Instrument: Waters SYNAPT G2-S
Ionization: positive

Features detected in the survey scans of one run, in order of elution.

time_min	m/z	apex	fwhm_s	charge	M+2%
14.22	811.608	3.5e2	3	-	-
14.22	957.690	3.1e2	4	-	-
14.22	983.712	2.8e2	2	-	-
14.22	746.560	2.6e2	3	-	-
14.22	784.582	2.5e2	7	-	-
14.23	204.087	5.4e2	4	-	-
14.23	960.733	3.7e2	2	-	-
14.23	586.591	3.1e2	5	-	-
14.23	505.352	2.8e2	13	-	-
14.23	339.291	2.6e2	6	-	-
14.23	969.733	4.8e2	15	-	-
14.23	798.618	3.8e2	6	-	-
14.23	640.590	3.4e2	15	-	-
14.23	763.940	3.2e2	2	-	-
14.23	780.669	3.1e2	13	-	-
14.23	399.326	2.9e2	3	-	-
14.23	814.601	2.4e2	3	-	-
14.23	797.581	2.3e2	2	-	-
14.24	268.264	5.5e2	2	-	-
14.24	764.639	5.0e2	4	-	-
14.24	843.599	5.0e2	3	-	-
14.24	788.602	4.7e2	10	-	-
14.24	861.554	4.7e2	3	-	-
14.24	614.480	4.5e2	6	-	-
14.24	907.700	4.2e2	8	-	-
14.24	954.744	4.1e2	4	-	-
14.24	312.365	4.0e2	3	-	-
14.24	745.596	3.7e2	3	-	-
14.24	761.433	3.5e2	3	-	-
14.24	491.374	3.4e2	7	-	-
14.24	784.664	2.8e2	4	-	-
14.24	859.695	2.5e2	2	-	-
14.24	903.543	3.8e2	2	-	-
14.24	955.667	3.6e2	7	-	-
14.24	773.595	3.2e2	3	-	-
14.24	931.735	3.1e2	3	-	-
14.24	897.681	3.0e2	2	-	-
14.24	956.727	2.8e2	2	-	-
14.24	385.239	2.8e2	3	-	-
14.24	869.618	2.5e2	2	-	-
14.24	290.089	5.4e2	9	-	-
14.24	903.530	4.9e2	3	-	-
14.24	937.755	4.2e2	1	-	-
14.24	869.721	3.3e2	11	-	-
14.24	526.432	3.1e2	11	-	-
14.24	744.950	2.6e2	2	-	-
14.25	282.279	5.2e2	22	-	-
14.25	817.578	4.6e2	16	1	-
14.25	370.354	4.0e2	9	-	-
14.25	774.537	3.7e2	6	-	-
14.25	494.395	3.7e2	2	-	-
14.25	639.500	3.6e2	2	-	-
14.25	126.056	3.4e2	10	-	-
14.25	343.296	3.4e2	13	-	-
14.25	700.556	3.4e2	3	-	-
14.25	939.699	3.1e2	2	-	-
14.25	968.727	2.9e2	12	-	-
14.25	800.559	2.7e2	1	-	-
14.25	701.522	2.7e2	2	-	-
14.25	608.355	2.4e2	1	-	-
14.25	721.501	2.4e2	2	-	-
14.25	581.541	5.6e2	2	-	-
14.25	171.150	4.0e2	8	-	-
14.25	931.753	3.7e2	3	-	-
14.25	844.589	2.6e2	2	-	-
14.25	640.583	2.6e2	3	-	-
14.25	795.517	2.3e2	3	-	-
14.26	468.377	3.9e2	7	-	-
14.26	761.602	3.7e2	1	-	-
14.26	658.508	3.5e2	4	-	-
14.26	789.612	3.4e2	8	-	-
14.26	969.672	3.2e2	2	-	-
14.26	575.512	3.1e2	4	-	-
14.26	442.300	2.9e2	2	-	-
14.26	672.516	2.6e2	2	-	-
14.26	774.598	2.5e2	3	-	-
14.26	764.438	2.5e2	3	-	-
14.27	862.556	3.7e2	4	-	-
14.27	837.618	2.7e2	3	-	-
14.27	983.731	2.4e2	2	-	-
14.27	743.934	5.3e2	3	-	-
14.27	899.692	5.1e2	10	-	-
14.27	853.655	4.3e2	4	-	-
14.27	474.402	3.9e2	11	-	-
14.27	341.306	3.9e2	6	-	-
14.27	994.742	3.3e2	3	-	-
14.27	904.763	2.9e2	2	-	-
14.27	979.747	2.8e2	2	-	-
14.27	264.268	2.6e2	3	-	-
14.27	945.721	5.2e2	10	-	-
14.27	632.627	4.8e2	8	-	-
14.27	787.614	4.6e2	3	-	-
14.27	834.517	4.3e2	4	-	-
14.27	591.503	4.1e2	3	-	-
14.27	991.718	3.7e2	3	-	-
14.27	747.915	3.7e2	6	-	-
14.27	788.584	3.4e2	2	-	-
14.27	656.514	3.2e2	4	-	-
14.27	815.559	3.1e2	4	-	-
14.27	469.332	3.0e2	7	-	-
